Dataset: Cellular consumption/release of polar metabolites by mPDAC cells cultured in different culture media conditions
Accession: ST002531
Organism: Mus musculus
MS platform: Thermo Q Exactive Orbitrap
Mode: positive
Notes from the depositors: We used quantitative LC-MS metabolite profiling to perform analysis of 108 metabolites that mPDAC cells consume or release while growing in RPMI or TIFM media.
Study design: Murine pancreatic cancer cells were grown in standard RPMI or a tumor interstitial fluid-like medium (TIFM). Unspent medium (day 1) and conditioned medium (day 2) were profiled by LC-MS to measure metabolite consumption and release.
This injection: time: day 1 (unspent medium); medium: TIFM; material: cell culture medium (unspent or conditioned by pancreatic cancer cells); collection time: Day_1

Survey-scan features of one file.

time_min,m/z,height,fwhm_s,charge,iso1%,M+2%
3.83,131.017,7.4e4,10,-,-,-
3.83,201.124,5.4e4,13,-,-,-
3.83,390.322,4.7e4,57,-,-,-
3.83,156.098,4.0e4,9,-,-,-
3.87,252.110,1.4e5,15,-,-,-
3.87,239.150,5.7e4,34,-,-,-
3.87,247.022,3.9e4,11,-,-,-
3.87,212.106,3.8e4,13,-,-,-
3.89,176.038,1.2e5,15,-,-,-
3.91,282.192,2.1e5,22,-,-,-
3.91,207.107,1.3e5,17,-,-,-
3.93,187.112,1.0e5,12,-,-,-
3.93,380.088,8.7e4,16,-,-,-
3.93,190.072,5.2e4,18,-,-,-
3.95,354.338,1.1e5,78,-,-,-
3.95,133.107,9.9e4,13,-,-,-
3.95,159.087,7.7e4,12,-,-,-
3.95,226.076,3.7e4,12,-,-,-
3.97,244.168,1.0e5,15,-,-,-
3.97,224.092,3.9e4,17,-,-,-
3.97,224.134,3.9e4,15,-,-,-
3.99,180.124,1.0e5,18,-,-,-
3.99,210.081,3.9e4,23,-,-,-
4.01,147.086,7.2e4,15,-,-,-
4.03,245.069,1.2e5,11,-,-,-
4.03,134.060,7.3e4,13,-,-,-
4.03,185.072,4.1e4,21,-,-,-
4.05,130.159,7.2e5,30,-,-,-
4.05,152.071,3.9e5,13,-,-,-
4.05,194.104,7.5e4,16,-,-,-
4.05,221.142,6.6e4,36,-,-,-
4.05,171.077,3.8e4,39,-,-,-
4.07,160.097,2.6e5,17,1,8,-
4.07,247.075,1.3e5,13,-,-,-
4.07,233.093,4.5e4,15,-,-,-
4.07,325.228,4.3e4,39,-,-,-
4.09,290.117,2.4e5,16,-,-,-
4.09,132.102,1.7e5,18,-,-,-
4.09,274.056,4.2e4,13,-,-,-
4.09,144.928,4.0e4,40,-,-,-
4.11,269.139,4.8e4,13,-,-,-
4.13,119.072,1.2e5,23,-,-,-
4.16,121.040,4.2e5,12,1,5,-
4.16,128.082,9.0e4,15,-,-,-
4.16,205.091,7.2e4,16,-,-,-
4.16,318.196,4.9e4,15,-,-,-
4.16,180.116,3.9e4,16,-,-,-
4.18,168.150,7.7e4,74,-,-,-
4.18,163.090,7.3e4,24,-,-,-
4.18,195.077,5.2e4,13,-,-,-
4.20,192.135,7.3e4,15,-,-,-
4.22,258.147,4.5e4,18,-,-,-
4.22,168.066,3.9e4,35,-,-,-
4.24,176.093,1.2e5,12,-,-,-
4.24,158.082,7.1e4,84,-,-,-
4.24,137.108,4.1e4,73,-,-,-
4.26,129.139,4.2e4,44,-,-,-
4.26,130.061,4.2e4,7,-,-,-
4.28,165.105,1.5e5,16,-,-,-
4.28,240.192,7.5e4,29,-,-,-
4.28,216.160,7.5e4,32,-,-,-
4.28,298.129,5.8e4,15,-,-,-
4.28,217.098,4.9e4,22,-,-,-
4.28,335.159,3.8e4,41,-,-,-
4.30,245.125,1.1e5,13,-,-,-
4.30,381.299,7.2e4,19,-,-,-
4.30,195.116,6.6e4,15,-,-,-
4.30,124.040,5.7e4,16,-,-,-
4.30,198.026,4.8e4,8,-,-,-
4.30,444.896,3.8e4,45,-,-,-
4.32,302.148,1.4e5,25,-,-,-
4.32,168.077,5.8e4,50,-,-,-
4.34,156.999,8.9e4,11,-,-,-
4.34,315.159,7.3e4,12,-,-,-
4.34,212.085,6.7e4,21,-,-,-
4.34,260.129,4.3e4,35,-,-,-
4.34,360.324,3.9e4,38,-,-,-
4.34,106.046,3.8e4,68,-,-,-
4.36,234.078,1.1e6,13,1,7,6
4.36,261.122,5.7e5,80,-,-,-
4.36,209.103,2.6e5,16,-,-,-
4.36,113.035,2.3e5,11,-,-,-
4.36,353.267,7.4e4,22,-,-,-
4.36,226.149,6.0e4,13,-,-,-
4.36,275.104,6.0e4,12,-,-,-
4.36,191.104,3.9e4,16,-,-,-
4.38,105.074,2.7e5,96,-,-,-
4.38,226.129,2.5e5,16,-,-,-
4.38,145.098,1.2e5,84,-,-,-
4.38,136.043,1.1e5,51,-,-,-
4.38,77.070,8.6e4,16,-,-,-
4.38,216.067,7.6e4,12,-,-,-
4.38,247.125,5.9e4,16,-,-,-
4.38,212.106,5.4e4,8,-,-,-
4.38,154.062,4.7e4,12,-,-,-
4.38,104.068,4.6e4,35,-,-,-
4.40,319.052,6.7e4,11,-,-,-
4.40,214.100,6.5e4,29,-,-,-
4.40,104.075,6.0e4,51,-,-,-
4.40,231.085,5.4e4,15,-,-,-
